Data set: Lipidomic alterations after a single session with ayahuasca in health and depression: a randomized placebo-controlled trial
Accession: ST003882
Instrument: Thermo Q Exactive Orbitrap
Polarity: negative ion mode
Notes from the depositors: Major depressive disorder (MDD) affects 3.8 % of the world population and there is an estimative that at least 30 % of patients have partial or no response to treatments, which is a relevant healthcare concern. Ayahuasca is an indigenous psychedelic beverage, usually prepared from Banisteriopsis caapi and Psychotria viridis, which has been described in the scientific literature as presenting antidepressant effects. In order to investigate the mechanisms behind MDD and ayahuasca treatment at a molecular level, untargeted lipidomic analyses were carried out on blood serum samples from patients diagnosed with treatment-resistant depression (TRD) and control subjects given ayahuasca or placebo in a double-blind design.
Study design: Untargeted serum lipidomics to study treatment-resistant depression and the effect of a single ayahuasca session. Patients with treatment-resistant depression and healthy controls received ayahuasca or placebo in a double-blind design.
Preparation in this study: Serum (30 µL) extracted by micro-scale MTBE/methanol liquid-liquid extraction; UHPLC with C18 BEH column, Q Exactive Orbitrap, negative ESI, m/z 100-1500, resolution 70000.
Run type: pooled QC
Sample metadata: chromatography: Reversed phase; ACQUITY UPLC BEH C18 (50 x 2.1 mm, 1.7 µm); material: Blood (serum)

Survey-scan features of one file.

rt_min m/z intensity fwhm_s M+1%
7.17 216.985 9.0e4 15 -
7.17 131.071 8.4e4 65 -
7.18 141.011 2.6e5 16 -
7.18 508.357 9.7e4 29 -
7.18 140.986 7.9e4 13 -
7.18 131.061 7.3e4 10 -
7.18 206.980 7.2e4 20 -
7.20 300.263 8.7e4 10 -
7.20 333.156 7.5e4 7 -
7.20 229.108 7.5e4 13 -
7.20 298.156 7.0e4 19 -
7.21 146.960 1.3e5 8 -
7.21 111.020 7.3e4 22 -
7.21 188.972 6.7e4 5 -
7.22 412.874 8.9e4 15 -
7.22 572.804 8.3e4 6 -
7.22 479.323 8.2e4 9 -
7.23 169.017 9.5e4 6 -
7.23 347.878 8.7e4 27 -
7.23 175.097 8.0e4 10 -
7.23 568.227 7.6e4 14 -
7.23 391.316 7.6e4 4 -
7.24 469.312 1.0e5 7 -
7.26 492.246 1.1e5 18 -
7.26 270.252 8.7e4 34 -
7.26 290.906 7.9e4 22 -
7.27 580.362 4.2e5 12 35
7.27 216.916 1.1e5 19 -
7.27 406.936 8.5e4 21 -
7.27 625.237 7.4e4 24 -
7.27 130.095 6.8e4 5 -
7.28 358.951 6.7e4 6 -
7.29 147.013 7.9e4 142 -
7.29 176.981 7.6e4 10 -
7.29 331.176 7.4e4 13 -
7.29 116.929 6.8e4 11 -
7.31 465.342 1.9e5 18 -
7.31 149.009 6.8e4 12 -
7.31 286.951 6.8e4 5 -
7.32 229.144 8.5e4 39 -
7.33 407.282 7.2e4 21 -
7.34 434.932 1.0e5 35 -
7.34 131.061 7.8e4 18 -
7.34 371.171 7.7e4 7 -
7.34 189.007 6.7e4 10 -
7.34 156.951 6.7e4 4 -
7.36 140.972 1.3e5 21 -
7.36 216.919 1.2e5 18 -
7.36 142.012 7.9e4 10 -
7.36 490.873 7.2e4 5 -
7.37 234.929 7.6e4 5 -
7.38 389.182 8.0e4 18 -
7.38 249.150 7.7e4 15 -
7.39 231.943 7.8e4 6 -
7.40 146.972 1.4e5 30 -
7.42 259.155 8.3e4 26 -
7.43 204.026 9.3e4 18 -
7.44 157.994 8.3e4 6 -
7.44 165.041 7.9e4 18 -
7.44 145.087 7.8e4 24 -
7.44 100.934 7.2e4 5 -
7.44 211.931 6.8e4 6 -
7.45 209.004 9.5e4 151 -
7.45 155.005 7.4e4 4 -
7.47 369.301 1.1e5 12 -
7.47 510.329 6.8e4 46 -
7.48 125.043 9.6e4 35 -
7.48 159.103 9.0e4 37 -
7.48 136.863 8.7e4 17 -
7.48 219.999 8.6e4 24 -
7.49 331.176 8.0e4 13 -
7.49 345.192 7.1e4 10 -
7.49 313.129 7.1e4 9 -
7.49 156.951 6.8e4 6 -
7.49 253.144 6.7e4 8 -
7.50 420.297 1.9e5 7 -
7.50 140.973 1.2e5 27 -
7.50 149.061 1.2e5 13 -
7.50 344.999 8.2e4 37 -
7.50 418.913 7.2e4 9 -
7.51 134.865 1.5e5 39 -
7.51 146.971 1.2e5 14 -
7.51 125.900 1.0e5 29 -
7.51 218.963 9.9e4 58 -
7.51 171.066 7.9e4 10 -
7.53 141.011 2.8e5 20 -
7.53 415.234 1.0e5 33 -
7.53 194.928 8.6e4 11 -
7.53 213.113 8.5e4 15 -
7.53 294.179 7.7e4 7 -
7.54 301.011 8.9e4 44 -
7.54 459.261 7.3e4 20 -
7.54 391.316 7.3e4 15 -
7.54 361.187 6.7e4 12 -
7.55 216.916 1.2e5 13 -
7.55 216.989 1.1e5 38 -
7.55 246.994 9.7e4 27 -
7.55 168.030 8.4e4 22 -
7.55 146.918 7.0e4 31 -
7.56 465.042 7.0e4 17 -
